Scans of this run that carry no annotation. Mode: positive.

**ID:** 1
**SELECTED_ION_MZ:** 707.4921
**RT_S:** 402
184.0731:1
365.1361:1
703.5350:1
704.5422:2
705.5544:1
707.4915:100

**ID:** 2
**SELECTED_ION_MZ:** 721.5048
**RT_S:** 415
209.1591:3
239.1443:2
338.1058:3
405.2935:3
484.3090:3
718.4273:3
718.4725:4
719.4434:5
719.5049:3
721.5067:100

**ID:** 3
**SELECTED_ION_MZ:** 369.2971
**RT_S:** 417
124.0896:3
172.0785:2
192.9153:3
233.1716:3
293.2797:4
367.1414:8
367.1825:4
367.3333:4
367.3654:2
369.2974:100

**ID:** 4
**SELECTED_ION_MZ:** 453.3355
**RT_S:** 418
142.9510:9
187.1494:14
205.1600:22
229.1615:27
233.1596:13
247.1660:9
325.3121:11
435.3264:12
451.2727:69
453.3404:100

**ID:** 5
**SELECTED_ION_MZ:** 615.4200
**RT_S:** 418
245.1441:15
337.1010:9
343.1024:9
395.3574:9
437.2190:12
453.3350:9
597.4587:10
613.3856:13
613.4351:15
615.4271:100

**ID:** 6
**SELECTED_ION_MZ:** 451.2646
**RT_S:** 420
133.0837:6
239.1519:5
284.8680:4
383.3293:6
425.3396:4
435.3148:6
435.3669:13
449.2810:6
449.3243:18
451.2652:100

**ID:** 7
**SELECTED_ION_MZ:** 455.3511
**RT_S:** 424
89.0601:20
123.1182:29
229.1909:18
239.1479:27
245.2235:21
325.2838:38
326.2927:43
411.3315:18
439.3480:32
455.3495:100

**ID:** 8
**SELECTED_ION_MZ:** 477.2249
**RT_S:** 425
95.0853:8
221.1922:11
247.1743:8
251.0484:15
308.1178:11
363.1983:9
419.2299:9
474.3489:9
475.3106:9
477.2225:100

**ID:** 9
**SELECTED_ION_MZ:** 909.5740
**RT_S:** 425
448.9655:6
491.3568:6
569.1993:5
625.3993:5
863.5847:11
905.6098:5
906.6664:6
907.6045:7
907.6552:6
909.5735:100

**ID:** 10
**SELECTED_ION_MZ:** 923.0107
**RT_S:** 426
247.9328:23
321.9301:22
453.9539:11
545.9560:11
565.9585:22
675.9847:11
677.9828:42
789.9881:71
790.9952:12
923.0131:100

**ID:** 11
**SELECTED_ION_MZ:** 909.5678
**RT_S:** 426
87.0470:100
142.9458:47
203.1353:91
207.0973:58
226.1206:64
738.3704:46
863.5550:85
905.6258:55
906.6295:73
907.5385:63

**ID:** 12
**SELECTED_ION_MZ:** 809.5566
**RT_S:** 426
184.0738:6
365.1362:10
483.3414:4
491.3447:5
552.5386:8
553.5400:5
805.6166:9
806.5179:7
807.4810:6
809.5581:100

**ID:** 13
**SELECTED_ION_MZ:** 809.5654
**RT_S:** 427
337.1004:31
349.2779:8
483.3485:17
484.3442:8
495.3455:9
552.5267:14
805.5694:14
806.4700:9
807.5069:12
809.5599:100

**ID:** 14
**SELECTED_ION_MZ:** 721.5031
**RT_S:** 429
192.9242:5
321.1771:6
337.1046:14
363.2921:6
365.1329:8
417.3040:5
707.0618:6
718.5415:9
719.4667:11
721.5084:100

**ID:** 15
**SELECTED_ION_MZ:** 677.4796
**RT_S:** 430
203.1206:5
261.1111:5
337.1029:55
338.0550:5
338.1132:9
365.1389:96
366.1416:22
675.3718:6
675.4477:9
677.4811:100

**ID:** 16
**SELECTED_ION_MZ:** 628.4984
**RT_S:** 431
89.0594:16
159.0774:13
177.1100:31
215.1795:12
229.1614:14
329.3015:18
371.2315:16
611.4577:25
612.4771:13
628.4913:100

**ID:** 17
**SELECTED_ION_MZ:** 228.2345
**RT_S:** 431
83.0870:6
84.0815:12
90.9775:7
105.0332:8
121.0658:6
133.0067:9
160.9804:7
207.1406:7
228.2334:100

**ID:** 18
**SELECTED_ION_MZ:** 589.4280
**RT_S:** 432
135.1206:2
171.0987:2
171.1148:2
234.2370:2
411.3644:22
412.3651:7
533.3522:3
587.3877:3
587.4557:2
589.4302:100

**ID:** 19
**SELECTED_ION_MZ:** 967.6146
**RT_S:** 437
101.0953:7
149.0632:5
266.1686:4
717.9172:5
863.5701:4
957.5811:4
963.6590:6
964.6821:4
965.6493:7
967.6183:100

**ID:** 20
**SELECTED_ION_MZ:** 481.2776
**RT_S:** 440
87.0441:14
105.0749:8
165.1345:11
177.1670:6
201.1364:6
333.2361:7
442.3762:9
461.3702:8
479.2896:8
481.2830:100

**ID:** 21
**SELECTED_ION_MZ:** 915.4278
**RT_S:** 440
247.9314:17
259.0349:8
321.9305:8
565.9600:10
601.2502:7
601.3116:100
602.3135:27
603.3157:7
677.9774:24
789.9923:29

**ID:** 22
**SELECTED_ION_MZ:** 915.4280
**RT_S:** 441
179.0663:4
247.9328:11
315.0952:11
321.9294:6
527.2455:5
565.9649:5
601.3128:100
602.3143:19
677.9716:9
789.9974:7

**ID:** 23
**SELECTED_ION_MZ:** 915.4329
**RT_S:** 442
245.9357:9
247.9368:9
315.0963:11
321.9310:12
565.9612:12
601.3098:100
602.3140:29
675.9830:8
677.9761:18
789.9963:24

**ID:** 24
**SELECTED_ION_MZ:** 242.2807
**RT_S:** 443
85.0979:4
96.9403:3
98.0900:3
142.9409:2
155.9896:2
240.0383:2
242.2835:100

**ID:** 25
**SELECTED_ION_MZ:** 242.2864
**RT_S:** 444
121.1041:4
165.0722:2
201.0157:2
242.2855:100

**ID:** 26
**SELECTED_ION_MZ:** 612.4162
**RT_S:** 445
81.0359:7
142.9462:7
244.1679:9
487.3239:7
538.4351:6
591.4372:6
609.4172:12
610.4077:10
610.4407:7
612.4158:100

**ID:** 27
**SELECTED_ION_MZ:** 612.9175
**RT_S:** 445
101.0736:8
117.0919:18
175.1318:17
187.0941:8
215.1460:14
317.1716:9
418.3085:10
610.4324:14
611.4004:9
612.9116:100

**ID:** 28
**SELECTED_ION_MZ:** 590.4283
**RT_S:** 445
117.0903:77
175.1319:71
431.1878:60
432.2056:38
447.2220:46
460.2275:95
461.2357:52
492.2539:41
505.2261:61
533.2568:100

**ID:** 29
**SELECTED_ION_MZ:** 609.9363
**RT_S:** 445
117.0920:100
157.1031:26
186.1211:32
233.1782:41
391.3513:28
456.8714:30
598.9358:32
601.4376:35
607.4206:28
609.9295:48

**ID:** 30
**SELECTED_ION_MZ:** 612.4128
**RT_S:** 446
135.0831:4
137.1333:5
147.1145:4
186.1255:7
215.1464:6
244.1573:6
253.1989:4
365.1195:4
610.4338:4
612.4135:100

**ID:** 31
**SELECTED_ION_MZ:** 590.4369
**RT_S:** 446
117.0904:84
146.1126:45
175.1321:100
204.1578:86
233.1746:51
431.1914:37
433.2434:47
460.2434:37
533.2587:95
588.3446:43

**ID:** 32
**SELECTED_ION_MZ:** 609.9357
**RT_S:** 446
186.1219:100
215.1454:91
244.1667:54
256.1482:43
313.2068:43
435.2715:41
601.4313:39
607.3885:58
607.4203:79
609.9398:82

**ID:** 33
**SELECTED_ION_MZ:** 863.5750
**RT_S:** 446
215.1483:10
271.1259:9
287.1111:13
337.1075:15
497.2885:12
713.4714:10
763.6288:9
818.5801:9
861.5226:15
863.5779:100

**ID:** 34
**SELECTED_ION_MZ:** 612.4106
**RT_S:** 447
99.0812:5
117.0932:6
215.1463:6
255.1642:5
258.1138:5
564.8637:4
609.4087:6
609.9449:5
610.4346:8
612.4176:100

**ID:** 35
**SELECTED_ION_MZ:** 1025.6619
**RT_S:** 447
87.0432:5
274.1634:8
365.1408:5
438.3339:5
485.3407:6
979.6653:6
980.6655:7
1021.7164:13
1022.7080:7
1025.6626:100

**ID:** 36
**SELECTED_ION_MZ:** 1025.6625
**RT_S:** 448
164.9304:5
203.1368:4
204.1308:5
519.7490:4
928.6249:4
979.6515:11
981.6744:4
1021.6575:5
1021.7130:5
1025.6593:100

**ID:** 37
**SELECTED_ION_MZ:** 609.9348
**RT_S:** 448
121.0680:53
128.0636:55
180.0571:74
184.0228:68
186.1213:56
233.1701:56
328.2775:53
337.0863:71
424.2535:68
608.4085:100

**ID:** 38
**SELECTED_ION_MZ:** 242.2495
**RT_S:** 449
84.0791:4
85.1018:10
86.0219:3
130.0795:2
142.9486:9
142.9817:3
157.1745:3
214.9296:4
225.1234:3
242.2484:100

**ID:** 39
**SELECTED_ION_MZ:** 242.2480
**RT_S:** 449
83.0860:4
85.0996:7
99.1171:3
142.9511:4
146.1224:5
158.9828:5
169.2052:4
196.9683:4
229.9306:4
242.2505:100

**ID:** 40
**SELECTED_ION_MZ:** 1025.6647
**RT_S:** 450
139.0816:5
183.7944:4
203.1307:7
253.1016:5
331.2905:4
806.5332:5
979.6118:4
1004.0761:5
1021.7048:9
1025.6603:100

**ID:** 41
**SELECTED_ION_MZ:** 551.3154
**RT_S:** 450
147.0441:6
155.0089:6
240.8456:7
270.2496:9
409.1911:6
449.2626:7
476.3967:7
477.2345:8
549.3000:21
551.3215:100

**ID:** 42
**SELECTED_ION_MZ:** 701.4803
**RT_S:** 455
128.0586:9
184.0747:15
262.1433:9
337.1106:9
338.1128:11
352.1920:8
365.1377:9
426.2957:8
681.4705:13
701.4786:100

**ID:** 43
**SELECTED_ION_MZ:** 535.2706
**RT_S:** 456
407.2195:5
419.2268:6
420.2303:6
433.2006:7
435.2570:6
447.2150:10
449.2253:8
494.3232:6
533.3655:6
535.2700:100

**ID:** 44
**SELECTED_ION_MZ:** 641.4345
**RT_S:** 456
151.0427:4
244.1309:5
273.1923:9
321.2480:4
325.1960:7
331.7441:5
337.1074:10
638.9547:12
639.4474:7
641.4343:100

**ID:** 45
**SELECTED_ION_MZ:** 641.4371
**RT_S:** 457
117.0903:6
215.1498:8
233.1781:7
273.1881:7
325.1947:8
357.2867:5
638.5255:6
638.9593:13
639.4545:14
641.4379:100

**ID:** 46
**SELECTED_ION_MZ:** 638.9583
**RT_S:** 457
186.1222:35
217.0934:25
233.1730:30
235.1797:25
302.7098:38
325.2000:33
337.2210:29
628.4718:41
637.4193:35
638.9582:100

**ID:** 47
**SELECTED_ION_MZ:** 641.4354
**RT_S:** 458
99.0800:5
117.0829:5
175.1363:5
215.1504:4
244.1633:5
337.1090:5
357.2842:4
638.9585:13
639.4681:10
641.4375:100

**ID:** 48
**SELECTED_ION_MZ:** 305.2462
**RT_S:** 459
80.0424:7
85.1013:8
149.1312:7
191.1090:6
191.1761:7
192.1187:11
214.0603:8
303.2294:7
303.2698:6
305.2427:100

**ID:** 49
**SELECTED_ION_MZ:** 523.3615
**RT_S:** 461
135.1192:2
199.9390:3
211.0978:10
213.1332:4
219.1002:3
309.2820:2
411.3717:4
520.5078:2
521.3491:27
523.3589:100

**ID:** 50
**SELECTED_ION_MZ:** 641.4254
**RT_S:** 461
142.9486:62
175.1296:83
325.0880:52
337.1106:89
357.2897:100
393.3500:54
423.3680:51
447.3387:58
523.3642:59
638.9626:58

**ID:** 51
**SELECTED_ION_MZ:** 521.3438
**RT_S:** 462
164.9403:4
211.0951:4
228.1332:5
245.1427:7
313.2740:11
314.2742:6
364.2447:4
469.3066:4
519.3482:5
521.3455:100

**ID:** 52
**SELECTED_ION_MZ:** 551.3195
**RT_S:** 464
269.0874:7
298.3453:9
337.1051:17
478.2497:8
495.2604:12
509.4261:7
528.5283:10
548.3963:8
549.3719:33
551.3246:100

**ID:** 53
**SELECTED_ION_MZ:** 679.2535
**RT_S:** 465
111.9979:3
337.1065:42
338.1132:8
352.1929:3
361.2421:3
365.1376:100
366.1407:18
675.9618:3
676.5164:3
677.4203:8

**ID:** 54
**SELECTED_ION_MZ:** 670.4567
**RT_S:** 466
149.0631:19
349.2292:12
427.3485:13
443.3809:10
555.3742:10
651.4543:14
667.3944:15
667.4747:10
667.9789:14
670.4518:100

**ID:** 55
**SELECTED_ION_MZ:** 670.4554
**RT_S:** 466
117.0903:5
186.1239:5
244.1664:7
302.2160:6
561.4862:5
666.7450:4
667.4030:5
667.4747:10
667.9670:8
670.4523:100

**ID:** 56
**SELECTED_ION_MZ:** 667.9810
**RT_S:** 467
117.0905:97
186.1234:64
199.1848:44
215.1494:59
244.1723:66
658.9943:51
659.4816:96
664.6335:82
665.4290:62
665.5040:100

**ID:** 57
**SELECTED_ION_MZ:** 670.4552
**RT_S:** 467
117.0913:8
186.1259:5
233.1785:7
244.1697:5
422.3476:5
667.5046:7
667.8787:5
667.9709:6
668.4973:7
670.4548:100

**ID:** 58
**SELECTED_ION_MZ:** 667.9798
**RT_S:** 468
117.0900:51
175.1382:61
187.1353:54
233.1792:71
244.1678:95
273.7045:55
302.2050:39
337.1127:50
429.2921:40
667.9849:100

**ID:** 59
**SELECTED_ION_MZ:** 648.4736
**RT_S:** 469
99.0803:3
117.0895:16
175.1314:11
204.1547:6
233.1778:11
291.2162:5
337.1044:100
338.1100:12
465.3365:3
645.4355:4

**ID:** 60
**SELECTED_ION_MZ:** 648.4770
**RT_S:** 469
108.0848:5
115.0802:4
117.0913:32
175.1323:16
204.1560:12
233.1723:4
337.1045:100
338.1072:11
645.4324:5
645.4798:4

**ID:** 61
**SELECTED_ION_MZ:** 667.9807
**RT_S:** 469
117.0905:100
175.1330:37
215.1461:37
233.1778:26
244.1669:59
626.0350:27
659.4680:42
659.9803:33
665.4526:32
667.9850:64

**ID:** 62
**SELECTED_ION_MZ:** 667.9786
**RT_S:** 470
117.0913:100
175.1329:86
186.1230:34
215.1461:55
233.1743:81
244.1647:75
273.1896:29
332.2430:37
659.9544:24
666.4451:31

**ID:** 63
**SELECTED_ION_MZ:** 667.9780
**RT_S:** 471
117.0905:52
175.1321:42
176.1399:35
186.1236:47
215.1442:64
233.1738:44
273.1905:51
302.2143:44
665.4913:30
667.9805:100

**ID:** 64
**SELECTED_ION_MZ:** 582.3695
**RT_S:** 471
87.0425:17
128.9126:11
229.1443:24
287.1088:10
338.1029:10
557.3821:10
579.4550:11
579.8934:11
580.3896:15
582.3678:100

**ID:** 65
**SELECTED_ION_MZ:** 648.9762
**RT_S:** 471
87.0458:6
117.0910:11
159.1369:2
175.1343:9
233.1772:3
291.2198:4
337.1057:100
338.1075:14
339.1031:3
647.4331:8

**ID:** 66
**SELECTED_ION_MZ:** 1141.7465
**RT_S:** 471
265.1523:8
337.1049:10
502.8345:7
595.3441:8
635.3724:9
655.9717:8
660.2299:8
1095.7458:23
1138.7938:8
1141.7427:100

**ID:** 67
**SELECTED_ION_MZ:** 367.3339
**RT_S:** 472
81.0701:3
123.1187:3
129.0689:3
145.1039:9
159.1165:7
173.1329:3
243.1023:3
309.1267:2
365.0859:5
365.1363:100

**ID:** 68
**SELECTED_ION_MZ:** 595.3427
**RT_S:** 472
137.1328:6
163.0738:12
310.3140:8
311.2898:12
518.5569:6
540.2902:7
592.4581:8
593.3802:7
593.5172:6
595.3479:100

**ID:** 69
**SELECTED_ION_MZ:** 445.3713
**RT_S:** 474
101.0742:10
145.0990:9
147.1272:11
171.1225:8
251.1748:8
275.2709:8
343.1819:8
409.3413:9
443.2921:8
445.3720:100

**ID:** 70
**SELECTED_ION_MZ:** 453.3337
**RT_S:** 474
181.1261:10
187.1480:8
212.0916:11
227.0559:11
227.1323:8
274.1851:9
392.3413:9
419.7853:10
433.2350:10
453.3293:100

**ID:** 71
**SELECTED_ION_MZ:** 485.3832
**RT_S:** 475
125.0990:7
181.1096:5
199.1686:5
215.1480:5
228.2328:4
266.9178:5
365.1250:5
483.3017:7
483.3605:6
485.3863:100

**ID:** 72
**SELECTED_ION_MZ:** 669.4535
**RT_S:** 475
101.0684:100
206.1410:100
215.1506:79
294.2096:86
311.2892:91
438.2341:81
666.5071:84
666.7661:77
667.4580:100
667.8102:86

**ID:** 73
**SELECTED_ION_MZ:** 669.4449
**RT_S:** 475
115.0732:18
161.0955:17
331.1920:18
389.7729:18
666.4349:26
666.5167:19
666.9642:26
667.4131:25
667.4506:26
669.4509:100

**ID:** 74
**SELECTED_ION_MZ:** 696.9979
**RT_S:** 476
117.0900:69
157.1026:38
214.1247:32
233.1783:46
302.2090:33
321.2520:36
337.1064:100
676.6036:33
694.8018:33
697.0070:45

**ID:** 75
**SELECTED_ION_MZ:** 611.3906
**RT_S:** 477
87.0434:48
164.9417:7
203.1283:9
229.1438:11
258.1648:11
425.3423:32
588.3840:8
608.9138:32
609.4136:34
611.3948:100

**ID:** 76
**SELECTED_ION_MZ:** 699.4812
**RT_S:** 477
117.0920:17
161.1306:7
337.1072:12
338.1137:7
447.8259:7
696.4672:7
697.0135:12
697.4753:8
697.5193:9
699.4734:100

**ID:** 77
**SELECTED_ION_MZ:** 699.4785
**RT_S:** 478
117.0914:11
184.0741:5
186.1218:5
233.1584:4
337.0966:5
563.3738:6
689.4923:5
697.0009:23
697.4995:9
699.4766:100

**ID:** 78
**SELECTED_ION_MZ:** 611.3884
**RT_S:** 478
87.0447:33
99.0794:7
117.0921:7
200.1193:6
229.1421:7
320.2281:7
588.8887:9
608.9105:9
609.4105:20
611.3925:100

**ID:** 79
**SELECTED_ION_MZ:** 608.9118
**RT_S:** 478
87.0452:100
200.1264:24
203.1349:13
258.1644:17
261.1719:19
586.8727:12
588.3875:13
588.8872:13
607.3862:16
608.9067:40

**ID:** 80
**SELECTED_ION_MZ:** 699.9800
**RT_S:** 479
117.0941:7
133.0958:6
244.1656:7
273.1980:4
445.2827:5
447.3078:4
697.0020:16
697.4998:14
697.9913:8
699.9805:100

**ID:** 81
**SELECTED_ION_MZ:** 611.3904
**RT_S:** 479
87.0432:27
145.0848:8
200.1240:6
203.1272:4
229.1387:4
588.3826:6
604.1130:5
608.9168:16
609.4119:13
611.3887:100

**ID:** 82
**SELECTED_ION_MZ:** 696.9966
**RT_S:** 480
117.0914:38
159.1407:19
175.1343:45
337.1039:49
337.2803:20
338.1034:19
447.2924:21
689.0005:22
689.4927:20
697.0002:100

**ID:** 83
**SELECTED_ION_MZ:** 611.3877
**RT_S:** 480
87.0447:22
200.1233:10
229.1398:9
261.1743:6
283.2637:11
341.1998:6
588.3856:5
608.9081:12
609.4168:23
611.3892:100

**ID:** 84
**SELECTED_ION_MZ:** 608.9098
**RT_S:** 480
81.0280:15
87.0429:100
117.0940:11
200.1215:20
203.1268:15
229.1433:38
283.2679:17
605.4063:12
607.3778:18
608.9185:40

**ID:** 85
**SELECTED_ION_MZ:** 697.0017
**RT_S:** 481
81.0328:15
117.0933:33
175.1321:32
186.1256:17
233.1732:28
273.1837:19
302.2101:16
365.1346:14
688.4899:26
696.9979:100

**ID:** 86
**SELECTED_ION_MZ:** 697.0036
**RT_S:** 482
99.0789:31
117.0901:57
233.1780:46
273.1831:37
331.2205:36
337.1040:48
505.3386:35
688.4738:62
695.4722:47
696.9965:100

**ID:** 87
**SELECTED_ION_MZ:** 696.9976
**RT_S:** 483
215.1455:23
244.1707:19
273.1916:38
311.2995:20
331.2315:24
337.1104:18
360.2416:16
689.0073:16
695.0519:21
697.0042:100

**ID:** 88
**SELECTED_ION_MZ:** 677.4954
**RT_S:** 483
108.0869:7
117.0906:14
123.1183:5
137.1080:6
175.1326:10
233.1759:12
337.1034:41
338.1029:11
365.1371:100
366.1355:13

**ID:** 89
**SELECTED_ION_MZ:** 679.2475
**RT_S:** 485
117.0934:5
175.1340:4
176.1347:3
280.1547:3
337.1044:63
338.1127:13
365.0565:4
365.1360:100
366.1407:23
677.4203:13

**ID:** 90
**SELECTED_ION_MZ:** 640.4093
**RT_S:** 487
87.0432:32
115.1555:6
175.1379:7
631.4238:7
637.3939:7
637.4609:8
637.9343:33
638.3884:7
638.4279:14
640.4101:100

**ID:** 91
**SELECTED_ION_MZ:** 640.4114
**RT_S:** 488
87.0435:25
117.0898:8
200.1186:7
283.2644:5
319.2087:5
631.4326:6
637.4658:5
637.9328:24
638.4361:20
640.4079:100

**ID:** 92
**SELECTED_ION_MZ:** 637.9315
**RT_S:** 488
81.0293:17
87.0442:100
101.0697:10
203.1262:23
229.1381:19
284.2610:11
337.1061:12
635.4188:17
635.9429:12
637.9370:46

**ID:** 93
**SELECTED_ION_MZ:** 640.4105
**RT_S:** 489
87.0443:32
200.1201:8
229.1431:6
335.3458:4
337.0978:5
617.4067:4
637.9324:18
638.4325:23
638.6067:4
640.4091:100

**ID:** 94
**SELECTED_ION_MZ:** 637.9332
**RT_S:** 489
87.0441:95
99.0777:20
117.0896:27
183.0646:17
203.1242:29
229.1434:20
617.3986:42
618.4130:19
635.4529:20
637.9359:100

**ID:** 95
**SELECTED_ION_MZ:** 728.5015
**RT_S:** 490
81.0318:2
115.0730:2
117.0903:8
175.1346:5
215.1444:4
233.1771:3
724.6135:4
726.0228:11
726.5188:9
728.4982:100

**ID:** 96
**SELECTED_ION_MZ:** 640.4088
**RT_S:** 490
81.0301:4
87.0443:22
89.0491:4
200.1184:10
374.6893:4
615.4170:4
617.4016:5
637.9321:15
638.4338:14
640.4106:100

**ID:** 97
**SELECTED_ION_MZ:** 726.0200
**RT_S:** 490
117.0922:37
175.1336:19
233.1744:33
337.1008:29
389.2437:12
414.3110:12
506.3199:13
723.3875:14
723.6033:100
726.0270:51

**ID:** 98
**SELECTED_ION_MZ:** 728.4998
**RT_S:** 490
117.0924:7
175.1324:4
186.1272:3
233.1740:5
273.1903:3
718.0375:3
725.4849:3
726.0234:9
726.5297:9
728.4999:100

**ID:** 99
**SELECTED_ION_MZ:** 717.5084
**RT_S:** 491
81.0307:34
99.0798:24
117.0916:100
118.0949:20
175.1314:71
186.1238:48
215.1473:63
233.1707:32
244.1638:65
447.2868:18

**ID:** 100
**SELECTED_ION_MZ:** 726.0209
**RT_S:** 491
117.0920:59
175.1333:44
215.1452:25
233.1741:28
273.1879:19
715.0344:21
723.3880:21
723.5421:23
723.5993:48
726.0240:100

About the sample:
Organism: Homo sapiens
Acquired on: maXis
Sample: material: feces
Title: Danone fermentation study
